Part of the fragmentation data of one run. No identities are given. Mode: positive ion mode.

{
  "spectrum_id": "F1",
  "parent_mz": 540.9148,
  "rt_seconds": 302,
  "mz": [153.002,154.006,183.077,200.956,202.957,210.069,211.072,274.032,276.825,352.949,353.951,354.948,355.948,379.034,380.037,381.033,382.038,383.036,444.926,459.947,538.914,540.914],
  "intensity": [34,8,8,17,19,20,14,7,7,68,10,56,18,100,21,72,19,7,7,8,16,29]
}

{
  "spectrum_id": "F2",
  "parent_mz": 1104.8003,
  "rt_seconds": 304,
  "mz": [224.133,255.109,290.220,323.189,467.143,482.940,539.937,542.909,560.898,561.904,562.898,563.076,563.901,563.977,564.895,565.903,566.891,569.481,582.897,603.938,616.888,963.638],
  "intensity": [14,10,11,15,11,29,13,27,36,17,100,12,68,13,47,25,19,12,10,13,12,11]
}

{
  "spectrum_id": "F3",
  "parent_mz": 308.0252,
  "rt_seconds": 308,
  "mz": [97.068,99.015,100.951,115.058,116.051,119.064,120.044,141.980,156.047,161.017,175.034,176.034,191.995,203.029,204.033,205.079,219.990,221.988,230.043,245.135,261.017,281.242],
  "intensity": [12,11,21,11,12,10,15,21,10,11,17,13,11,100,13,12,46,10,10,10,66,14]
}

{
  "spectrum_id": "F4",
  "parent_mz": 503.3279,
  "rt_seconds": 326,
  "mz": [85.114,105.038,118.068,120.081,136.061,186.091,189.880,203.065,210.062,242.163,244.171,244.939,245.170,258.153,260.167,261.168,266.155,354.171,370.091,397.083,410.202,482.280],
  "intensity": [11,10,8,9,8,9,11,9,9,10,100,11,21,34,60,19,9,9,8,9,8,9]
}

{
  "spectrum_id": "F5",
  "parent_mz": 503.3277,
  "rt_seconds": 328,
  "mz": [113.064,123.044,139.081,145.116,158.953,159.070,191.244,241.999,242.156,243.163,244.171,245.174,246.174,259.133,260.167,261.169,261.206,262.175,308.921,413.269,415.242,430.910],
  "intensity": [3,4,4,5,3,3,4,4,7,4,100,20,4,3,47,16,4,5,4,5,4,3]
}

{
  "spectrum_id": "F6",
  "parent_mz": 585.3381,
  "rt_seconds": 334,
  "mz": [99.044,123.119,158.172,159.064,162.073,176.075,202.108,216.124,242.142,260.163,305.117,319.123,324.216,330.197,365.184,371.221,372.221,402.191,417.079,509.232,583.247,585.334],
  "intensity": [12,27,14,14,12,13,28,100,19,15,14,16,26,13,20,36,18,14,13,19,57,20]
}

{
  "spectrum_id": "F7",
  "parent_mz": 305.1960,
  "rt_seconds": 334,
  "mz": [130.066,132.055,158.063,159.069,160.073,161.073,172.077,176.073,184.078,187.061,187.099,188.070,198.094,199.099,200.113,201.113,202.086,226.127,240.144,285.203,286.144,286.183],
  "intensity": [30,21,74,45,52,19,19,51,23,36,21,27,75,25,19,23,27,29,27,20,25,100]
}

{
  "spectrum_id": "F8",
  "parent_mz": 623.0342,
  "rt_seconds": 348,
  "mz": [204.976,282.280,283.283,285.959,287.954,331.960,337.231,351.963,352.946,353.950,363.210,394.972,413.978,415.981,455.992,456.049,475.994,477.988,540.005,558.017,621.413,623.029],
  "intensity": [8,45,12,10,9,9,9,14,11,14,9,9,13,20,14,9,18,27,29,15,9,100]
}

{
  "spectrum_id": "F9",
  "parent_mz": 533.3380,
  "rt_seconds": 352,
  "mz": [125.094,158.971,162.053,187.178,209.078,253.155,256.009,256.178,257.178,258.186,258.226,259.194,260.164,265.041,274.182,275.184,276.181,277.180,283.125,310.954,342.959,471.316],
  "intensity": [8,9,7,8,6,6,6,7,7,36,7,7,20,7,100,21,7,9,7,7,7,8]
}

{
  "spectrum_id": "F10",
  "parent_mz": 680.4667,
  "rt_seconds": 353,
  "mz": [115.036,116.954,142.947,146.929,149.021,150.056,190.859,259.033,263.987,303.234,361.197,414.252,425.221,430.967,497.113,503.199,512.089,545.193,622.031,627.231,633.755,680.461],
  "intensity": [25,27,26,23,30,26,26,22,25,24,22,21,21,21,30,30,21,23,33,28,23,100]
}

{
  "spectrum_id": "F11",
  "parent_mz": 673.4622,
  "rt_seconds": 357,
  "mz": [117.090,145.024,152.914,175.139,198.900,251.008,258.192,302.992,317.212,333.984,337.240,338.233,341.208,342.208,346.236,357.197,359.218,360.185,360.219,361.242,362.130,369.070],
  "intensity": [11,9,10,10,9,9,12,9,15,10,10,11,71,24,10,23,100,10,24,16,9,10]
}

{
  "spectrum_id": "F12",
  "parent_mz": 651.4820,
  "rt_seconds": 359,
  "mz": [121.081,124.076,151.007,216.042,221.150,241.158,243.854,260.165,281.132,282.199,294.946,300.148,335.119,335.222,337.237,338.237,338.289,342.036,353.213,385.811,488.314,552.083],
  "intensity": [12,12,12,14,12,10,12,10,12,16,10,11,12,47,100,18,11,10,11,11,12,11]
}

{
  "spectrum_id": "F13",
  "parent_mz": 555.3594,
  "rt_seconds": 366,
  "mz": [125.077,135.084,136.047,140.072,143.102,144.066,159.073,201.130,211.092,245.898,269.170,270.186,271.187,286.182,286.241,287.183,288.186,322.890,351.315,437.196,438.196,525.299],
  "intensity": [8,8,7,7,8,9,8,7,7,8,8,64,11,100,7,31,11,8,7,32,10,8]
}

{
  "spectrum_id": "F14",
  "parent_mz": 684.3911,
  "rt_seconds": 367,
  "mz": [73.918,90.961,119.088,172.989,268.172,269.179,270.064,270.187,271.190,272.196,273.200,274.181,286.181,290.938,291.033,437.190,437.229,438.192,453.162,511.136,534.988,573.098],
  "intensity": [3,3,3,3,33,6,3,100,20,5,3,7,3,3,3,10,3,4,3,4,4,3]
}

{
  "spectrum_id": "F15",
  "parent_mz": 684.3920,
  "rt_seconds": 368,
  "mz": [115.078,133.966,147.120,224.929,244.140,245.126,265.987,268.173,270.071,270.187,270.237,271.189,272.200,274.140,274.177,335.207,371.879,437.192,438.209,450.745,483.018,517.063],
  "intensity": [9,9,10,9,10,9,9,32,10,100,9,35,25,10,19,9,10,36,17,10,9,10]
}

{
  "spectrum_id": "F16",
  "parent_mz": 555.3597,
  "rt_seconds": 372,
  "mz": [76.889,117.092,140.086,141.146,142.954,164.163,173.088,186.118,212.098,244.169,270.187,271.192,272.200,284.202,285.206,286.182,287.184,288.330,300.204,408.199,437.198,514.981],
  "intensity": [6,6,5,6,5,6,5,6,6,19,100,9,30,23,6,58,12,8,10,5,6,5]
}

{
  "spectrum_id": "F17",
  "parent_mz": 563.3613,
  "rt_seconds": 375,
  "mz": [215.849,270.186,271.081,272.202,273.203,288.198,289.200,290.202,291.169,291.208,292.170,293.166,293.205,294.185,295.187,296.198,310.176,322.200,387.159,485.021,485.332,563.364],
  "intensity": [11,10,10,64,98,52,64,31,9,13,32,38,10,100,11,9,10,10,11,11,9,11]
}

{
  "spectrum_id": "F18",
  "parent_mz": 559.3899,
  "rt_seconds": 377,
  "mz": [64.889,108.052,120.836,159.067,187.096,202.106,231.959,251.733,264.847,270.187,270.225,271.188,272.203,273.208,287.229,288.198,289.200,289.241,290.206,290.986,292.176,335.228],
  "intensity": [2,2,2,3,2,2,2,2,2,50,4,16,80,21,2,100,21,2,5,2,3,2]
}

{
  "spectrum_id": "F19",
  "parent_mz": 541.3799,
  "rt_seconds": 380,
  "mz": [118.068,149.018,182.116,184.079,216.770,219.062,241.764,244.986,249.013,260.174,270.185,271.188,272.203,272.248,273.205,284.207,304.999,337.142,386.972,424.185,497.029,499.323],
  "intensity": [11,10,12,11,10,12,10,9,14,9,90,30,100,9,24,9,10,9,9,10,9,10]
}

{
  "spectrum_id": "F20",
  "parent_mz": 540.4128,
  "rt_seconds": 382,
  "mz": [95.013,143.099,189.806,217.016,242.067,247.153,262.175,270.188,270.227,271.192,272.202,273.032,273.204,285.186,288.182,300.193,321.003,328.191,372.148,375.199,382.772,392.175],
  "intensity": [11,12,13,15,12,15,12,54,18,16,100,16,29,15,13,13,14,13,12,14,11,13]
}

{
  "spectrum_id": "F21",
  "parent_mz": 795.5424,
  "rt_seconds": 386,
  "mz": [117.094,126.061,137.130,142.949,254.263,265.254,291.192,333.215,395.207,413.287,451.162,466.937,467.006,501.821,547.925,561.022,575.197,607.838,608.695,623.274,624.411,795.544],
  "intensity": [11,11,12,11,13,12,12,14,10,13,13,11,13,12,12,11,11,12,11,13,11,100]
}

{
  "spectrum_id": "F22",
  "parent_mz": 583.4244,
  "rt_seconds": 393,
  "mz": [109.104,164.933,184.074,213.101,232.035,282.278,284.200,285.201,286.177,286.217,287.224,296.201,298.092,298.218,298.270,299.221,300.220,302.212,314.208,320.049,321.141,406.762],
  "intensity": [6,7,6,6,8,11,19,11,11,46,14,13,6,100,14,13,9,9,6,7,6,6]
}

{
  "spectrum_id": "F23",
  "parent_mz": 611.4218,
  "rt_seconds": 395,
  "mz": [130.088,132.084,159.074,186.099,217.095,230.125,252.207,253.085,256.709,282.278,282.323,286.191,291.162,296.205,298.217,299.222,301.169,302.210,314.214,315.216,390.900,458.807],
  "intensity": [6,6,6,6,5,5,5,6,6,5,6,7,5,11,100,16,7,15,89,16,6,5]
}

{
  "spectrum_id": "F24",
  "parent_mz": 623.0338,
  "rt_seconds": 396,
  "mz": [164.930,203.063,245.936,314.214,315.214,322.272,331.956,352.943,394.046,413.977,415.970,441.257,457.987,476.996,477.990,478.996,487.212,540.008,558.016,593.830,621.434,623.032],
  "intensity": [10,9,15,100,11,23,14,10,9,13,14,9,11,13,14,15,9,50,13,10,9,64]
}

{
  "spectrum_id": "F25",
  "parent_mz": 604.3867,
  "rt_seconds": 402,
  "mz": [67.957,86.889,168.010,184.079,252.077,256.802,270.189,271.190,288.196,289.151,293.211,302.212,308.994,314.213,315.211,323.286,334.988,351.333,371.155,405.201,458.330,459.335],
  "intensity": [7,7,8,7,9,9,100,33,9,9,9,8,9,12,18,11,10,7,8,9,39,21]
}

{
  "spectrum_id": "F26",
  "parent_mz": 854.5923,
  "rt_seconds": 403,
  "mz": [175.137,234.077,292.222,298.219,315.252,321.145,341.088,343.236,362.188,438.194,518.999,570.241,626.360,632.485,647.207,653.905,754.985,809.438,839.085,851.122,852.328,854.591],
  "intensity": [17,21,15,17,17,15,18,15,21,20,18,18,17,20,18,16,15,17,16,15,15,100]
}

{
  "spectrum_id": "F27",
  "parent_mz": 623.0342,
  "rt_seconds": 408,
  "mz": [112.901,137.902,286.183,287.186,290.729,305.196,314.212,329.983,331.946,373.980,393.969,415.976,455.995,474.324,475.325,475.992,477.989,540.011,541.004,558.023,621.375,623.031],
  "intensity": [14,13,100,34,12,15,33,14,14,16,17,12,15,36,18,17,39,94,34,28,20,71]
}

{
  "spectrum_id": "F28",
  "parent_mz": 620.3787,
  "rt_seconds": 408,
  "mz": [130.054,229.041,245.927,286.182,287.185,291.951,292.949,304.243,359.258,371.186,411.980,415.991,455.984,457.986,474.321,475.326,475.994,477.988,540.006,540.996,558.019,559.011],
  "intensity": [11,9,9,100,41,15,10,10,10,9,13,11,13,10,47,10,17,18,56,12,19,10]
}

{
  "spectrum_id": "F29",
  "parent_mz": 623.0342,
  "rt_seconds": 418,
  "mz": [144.050,146.982,168.005,173.793,248.004,248.991,287.950,310.305,314.201,327.342,328.231,331.953,413.971,455.997,466.092,477.994,540.006,541.011,558.017,621.197,621.524,623.030],
  "intensity": [19,16,16,15,15,15,19,17,25,15,43,25,16,15,17,26,67,22,34,15,19,100]
}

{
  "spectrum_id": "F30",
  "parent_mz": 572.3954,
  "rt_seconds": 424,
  "mz": [134.070,162.028,173.083,173.992,175.155,198.128,222.150,245.098,256.102,260.167,261.171,269.063,272.196,296.037,298.222,302.173,308.743,316.224,319.225,331.085,337.172,366.179],
  "intensity": [11,10,10,10,10,12,10,10,12,100,20,11,10,10,12,10,12,28,12,12,10,11]
}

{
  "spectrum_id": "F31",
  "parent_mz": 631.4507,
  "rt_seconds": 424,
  "mz": [101.063,120.083,220.964,228.103,259.085,279.153,292.089,294.947,302.906,315.196,316.231,317.231,317.282,318.228,340.223,343.218,353.106,359.262,373.868,393.298,437.209,450.328],
  "intensity": [13,15,13,14,15,15,12,15,14,12,100,29,12,16,12,12,12,12,12,13,12,17]
}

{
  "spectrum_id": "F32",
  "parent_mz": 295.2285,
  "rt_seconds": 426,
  "mz": [60.942,77.037,80.950,92.125,110.134,111.081,127.828,137.058,158.061,159.070,165.122,167.073,168.082,170.063,171.224,172.078,173.081,184.078,185.085,186.092,198.094,198.133],
  "intensity": [4,4,4,4,4,3,4,4,5,36,3,4,12,6,4,31,5,100,67,10,13,3]
}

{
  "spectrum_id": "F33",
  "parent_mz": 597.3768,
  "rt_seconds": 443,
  "mz": [107.087,146.874,153.128,184.109,219.067,225.200,243.068,260.167,279.231,286.183,287.182,288.198,301.143,302.146,318.117,319.226,320.229,321.235,329.176,439.147,579.511,595.386],
  "intensity": [3,3,4,3,3,3,3,3,3,11,3,8,13,5,3,100,23,3,3,3,3,9]
}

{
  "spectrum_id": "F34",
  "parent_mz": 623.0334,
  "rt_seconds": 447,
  "mz": [168.008,191.978,235.118,264.268,289.949,291.954,309.954,319.226,324.220,331.955,351.960,413.976,415.966,475.996,477.990,538.024,540.008,558.014,589.951,619.454,619.667,623.033],
  "intensity": [18,17,17,17,27,19,17,35,18,43,23,27,25,54,47,25,93,36,17,18,18,100]
}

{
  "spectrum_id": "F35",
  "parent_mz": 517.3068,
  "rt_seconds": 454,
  "mz": [86.098,184.075,198.088,242.157,300.092,301.094,302.105,313.105,315.115,341.133,355.143,360.739,383.177,384.187,385.191,411.209,426.225,481.282,482.288,483.292,499.292,500.301],
  "intensity": [18,37,20,25,29,26,25,23,18,25,28,18,40,20,19,26,19,100,60,21,55,27]
}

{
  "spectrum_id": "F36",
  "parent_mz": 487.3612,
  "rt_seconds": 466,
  "mz": [109.102,115.042,132.079,199.018,201.104,227.938,246.110,264.976,270.149,277.117,298.175,307.034,319.221,322.990,331.248,343.222,366.262,369.350,395.330,464.193,485.341,487.364],
  "intensity": [14,15,10,9,11,7,6,6,8,12,12,8,7,7,8,12,12,7,8,7,9,100]
}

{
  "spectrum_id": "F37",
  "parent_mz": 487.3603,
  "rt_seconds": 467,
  "mz": [99.070,154.949,155.011,167.149,209.147,241.044,263.083,271.923,273.180,293.177,302.121,322.311,329.207,341.180,355.290,369.350,372.167,415.943,423.293,437.304,467.238,487.360],
  "intensity": [8,12,11,9,8,12,9,12,8,9,5,9,11,10,6,10,7,12,6,7,8,100]
}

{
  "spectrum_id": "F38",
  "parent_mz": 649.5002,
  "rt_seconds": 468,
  "mz": [144.066,171.138,216.811,234.196,235.103,250.260,254.098,264.275,265.280,266.279,283.286,301.141,319.222,321.242,322.246,323.258,325.355,346.249,351.253,351.285,352.246,590.212],
  "intensity": [8,8,8,7,9,8,11,12,8,8,11,7,13,100,19,9,8,9,26,8,8,9]
}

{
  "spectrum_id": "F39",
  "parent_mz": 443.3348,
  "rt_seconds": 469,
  "mz": [125.001,137.132,167.118,168.008,182.105,193.997,197.079,223.046,246.300,263.257,270.205,283.259,284.270,330.192,330.998,338.995,340.324,341.318,424.307,440.408,441.232,443.335],
  "intensity": [10,8,11,10,8,9,9,9,7,11,10,7,26,7,8,9,18,10,8,9,10,100]
}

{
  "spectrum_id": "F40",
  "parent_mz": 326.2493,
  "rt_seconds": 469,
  "mz": [101.042,129.993,137.097,146.063,158.065,159.070,160.037,160.075,168.080,172.077,173.084,174.055,184.077,185.084,186.090,198.092,199.098,214.123,228.148,242.157,270.179,326.249],
  "intensity": [5,5,5,8,9,61,6,14,7,88,17,5,57,28,14,9,8,9,5,6,5,100]
}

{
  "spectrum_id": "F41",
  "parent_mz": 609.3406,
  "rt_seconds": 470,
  "mz": [101.068,129.104,130.138,167.179,181.087,184.076,213.005,222.085,227.989,237.101,249.088,256.022,294.247,321.241,351.125,363.282,420.377,463.901,573.186,575.398,577.522,609.339],
  "intensity": [11,12,10,10,12,12,13,11,11,10,12,18,15,19,10,13,10,12,11,11,18,100]
}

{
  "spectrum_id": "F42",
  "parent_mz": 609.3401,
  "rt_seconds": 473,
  "mz": [241.118,275.089,285.189,286.769,288.192,289.198,302.256,307.294,309.735,326.256,340.141,356.167,365.220,379.175,425.397,492.329,546.442,606.036,606.550,607.316,607.356,609.338],
  "intensity": [14,13,13,11,14,14,11,12,15,13,14,12,15,12,15,11,12,28,14,12,12,100]
}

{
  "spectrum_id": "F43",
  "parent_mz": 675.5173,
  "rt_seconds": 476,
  "mz": [64.910,87.049,95.086,96.107,119.090,127.052,175.097,249.169,264.264,301.220,319.223,321.241,322.244,322.282,323.277,343.214,377.266,378.271,379.269,383.347,634.110,663.459],
  "intensity": [7,9,7,9,7,8,7,8,6,10,7,100,12,12,7,7,48,16,7,8,8,8]
}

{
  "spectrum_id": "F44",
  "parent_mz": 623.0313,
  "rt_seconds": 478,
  "mz": [270.015,289.949,291.947,314.213,324.098,329.967,333.959,351.970,353.953,354.946,365.912,393.972,395.964,415.980,433.996,455.994,457.993,475.995,477.994,540.007,558.023,623.032],
  "intensity": [21,20,17,22,16,19,16,21,26,17,18,29,21,29,17,22,21,52,42,91,35,100]
}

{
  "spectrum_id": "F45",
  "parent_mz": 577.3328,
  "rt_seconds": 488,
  "mz": [104.992,108.095,149.096,251.951,260.147,261.141,266.888,270.185,278.166,292.238,293.238,304.232,316.216,325.204,379.171,380.176,407.205,408.205,523.905,561.342,575.400,577.329],
  "intensity": [24,12,11,16,11,12,11,13,12,13,13,12,12,13,100,32,40,21,15,12,13,27]
}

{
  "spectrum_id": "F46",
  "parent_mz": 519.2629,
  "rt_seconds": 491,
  "mz": [82.946,137.137,152.902,164.150,201.116,204.033,207.028,213.031,237.223,251.087,252.047,287.177,289.141,307.105,335.163,363.171,365.258,418.993,423.350,435.966,436.319,519.261],
  "intensity": [11,9,10,11,8,8,9,11,8,9,10,10,10,9,12,12,9,9,10,8,10,100]
}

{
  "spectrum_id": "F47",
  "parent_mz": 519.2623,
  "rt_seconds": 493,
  "mz": [184.074,186.148,201.158,205.087,211.112,242.287,251.050,252.065,254.139,260.159,307.113,319.733,337.201,351.155,363.172,367.317,371.358,401.177,413.959,494.824,516.403,519.265],
  "intensity": [13,11,12,8,11,9,20,9,9,12,22,11,14,10,15,12,10,9,13,12,8,100]
}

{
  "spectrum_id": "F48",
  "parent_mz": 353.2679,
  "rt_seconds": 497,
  "mz": [59.940,85.098,89.043,99.064,125.003,158.060,159.069,159.093,160.074,166.066,172.076,172.106,173.081,184.075,186.093,189.114,228.137,229.769,242.153,264.200,264.275,307.068],
  "intensity": [14,15,13,14,23,28,40,14,15,12,100,16,24,36,36,13,13,14,14,13,16,19]
}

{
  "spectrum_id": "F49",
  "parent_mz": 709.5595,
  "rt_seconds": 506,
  "mz": [152.158,168.067,184.075,189.012,199.167,228.046,270.251,307.996,350.782,352.012,353.268,354.271,355.276,378.294,378.339,379.036,379.284,380.287,381.291,537.493,538.487,565.495],
  "intensity": [3,4,7,4,3,3,3,3,3,4,100,26,8,3,6,3,82,22,7,3,3,3]
}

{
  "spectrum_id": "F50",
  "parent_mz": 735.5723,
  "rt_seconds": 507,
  "mz": [98.985,106.046,107.089,164.010,184.025,184.076,184.104,185.079,246.944,300.003,307.023,309.854,315.267,323.158,378.326,379.283,380.286,381.290,414.153,465.380,591.532,663.511],
  "intensity": [3,3,3,3,3,30,3,5,3,3,4,4,2,3,3,100,21,4,3,3,5,3]
}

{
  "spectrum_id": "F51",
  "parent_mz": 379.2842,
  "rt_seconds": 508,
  "mz": [98.060,120.075,153.049,159.069,169.100,172.078,173.085,177.160,184.075,186.024,186.092,187.102,228.142,256.172,264.265,266.272,270.181,271.189,298.229,307.009,310.213,322.224],
  "intensity": [14,10,12,26,11,100,12,12,12,15,31,11,14,11,13,13,13,22,11,13,15,11]
}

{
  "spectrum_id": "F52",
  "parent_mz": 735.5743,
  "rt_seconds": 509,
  "mz": [96.085,109.104,117.090,125.003,133.091,153.052,163.985,177.907,183.169,184.074,185.079,260.164,280.273,343.847,349.215,379.284,380.286,381.301,563.504,591.538,592.540,658.304],
  "intensity": [9,8,9,8,8,8,10,8,8,58,17,15,8,8,15,100,19,8,12,12,14,8]
}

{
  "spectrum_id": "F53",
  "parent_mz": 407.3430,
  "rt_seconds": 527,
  "mz": [86.098,95.088,115.063,117.089,125.001,143.083,146.992,156.974,167.105,167.923,174.991,176.067,182.084,183.089,184.075,195.045,264.271,303.155,314.321,335.294,392.395,407.344],
  "intensity": [7,9,9,10,19,7,8,8,9,7,8,9,14,10,45,8,29,9,7,9,8,100]
}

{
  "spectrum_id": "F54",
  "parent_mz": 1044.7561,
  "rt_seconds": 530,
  "mz": [184.077,226.045,242.878,339.302,353.759,362.804,372.904,382.312,382.375,383.317,384.319,467.208,478.094,523.465,533.293,577.169,648.173,690.284,756.558,763.502,780.552,980.403],
  "intensity": [7,8,8,13,11,12,9,100,9,33,10,10,8,8,8,10,8,10,11,10,8,9]
}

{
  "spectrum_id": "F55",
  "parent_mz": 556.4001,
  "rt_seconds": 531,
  "mz": [87.049,161.128,164.104,175.058,191.092,205.099,261.170,267.005,268.163,275.010,276.161,277.163,278.170,299.066,339.039,355.068,357.072,437.362,446.828,517.328,518.528,553.851],
  "intensity": [6,6,9,7,7,8,7,7,6,6,100,18,8,9,6,9,6,7,6,14,6,7]
}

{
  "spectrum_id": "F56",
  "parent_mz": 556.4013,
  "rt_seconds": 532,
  "mz": [120.967,137.100,175.067,184.949,207.057,208.036,211.251,221.191,223.102,224.064,225.052,242.280,276.160,277.164,284.026,285.007,300.207,355.073,358.074,363.180,517.310,517.338],
  "intensity": [11,10,13,10,13,13,15,10,12,17,15,10,100,31,11,32,10,11,13,11,12,14]
}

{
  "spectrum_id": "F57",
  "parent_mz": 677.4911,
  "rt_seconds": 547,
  "mz": [108.089,117.092,138.056,144.069,175.133,186.129,233.176,280.266,291.218,302.211,336.339,349.256,350.261,395.277,449.332,577.521,607.395,608.402,663.453,664.460,674.509,675.458],
  "intensity": [11,29,7,9,11,9,24,8,7,8,7,9,7,10,7,8,29,19,100,20,8,8]
}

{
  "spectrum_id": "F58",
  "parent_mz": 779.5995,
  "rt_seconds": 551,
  "mz": [146.992,184.075,186.232,197.964,229.155,256.273,260.921,265.261,288.202,381.299,421.295,421.364,422.297,422.351,423.300,469.264,512.507,557.421,579.382,598.494,661.615,740.515],
  "intensity": [3,12,3,7,3,3,3,4,3,17,100,7,21,4,7,3,3,3,3,3,5,3]
}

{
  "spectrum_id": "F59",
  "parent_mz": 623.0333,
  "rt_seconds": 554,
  "mz": [122.107,252.271,264.269,265.273,269.937,282.281,287.949,351.971,353.961,381.300,411.987,413.979,415.985,455.992,475.989,477.993,478.968,540.006,540.063,540.995,558.019,623.030],
  "intensity": [12,19,100,49,12,21,22,12,12,15,12,18,12,13,25,35,16,52,13,13,40,72]
}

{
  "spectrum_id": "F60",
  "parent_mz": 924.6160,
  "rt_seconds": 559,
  "mz": [138.135,164.150,204.254,245.076,258.094,258.150,260.166,261.174,262.106,262.169,438.061,452.300,504.355,591.537,592.539,593.254,601.528,680.631,922.008,922.414,923.009,924.625],
  "intensity": [10,9,8,8,9,14,100,15,9,16,8,11,8,8,13,26,9,8,78,9,11,28]
}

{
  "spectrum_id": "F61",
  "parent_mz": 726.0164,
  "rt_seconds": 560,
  "mz": [115.078,117.090,157.108,175.134,184.082,186.080,186.130,192.088,215.149,264.271,286.179,302.207,302.720,338.282,371.163,582.534,607.395,664.460,685.435,686.434,686.594,723.493],
  "intensity": [9,13,10,10,11,10,13,10,10,12,9,12,9,10,10,11,12,14,100,44,11,11]
}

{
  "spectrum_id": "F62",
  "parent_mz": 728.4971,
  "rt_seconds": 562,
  "mz": [103.111,117.096,175.137,184.074,186.123,215.144,233.174,244.165,258.234,291.222,313.266,589.522,589.580,591.532,591.652,606.550,685.439,686.438,687.438,706.462,725.516,728.492],
  "intensity": [12,12,17,100,29,12,12,12,11,11,11,15,13,53,12,15,61,92,14,11,29,22]
}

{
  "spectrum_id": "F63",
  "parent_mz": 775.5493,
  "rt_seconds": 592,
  "mz": [99.078,108.089,117.093,118.096,133.086,175.134,184.073,185.077,186.126,191.895,215.150,233.176,256.158,261.207,271.205,273.184,291.215,298.208,316.205,349.264,454.292,675.625],
  "intensity": [30,23,100,20,33,51,60,22,40,21,37,47,20,21,23,24,22,19,21,28,20,24]
}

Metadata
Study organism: Homo sapiens
MS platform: maXis
Preparation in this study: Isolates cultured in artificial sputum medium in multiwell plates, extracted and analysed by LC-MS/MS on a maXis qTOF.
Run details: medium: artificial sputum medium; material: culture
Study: CF Strains ASM Media
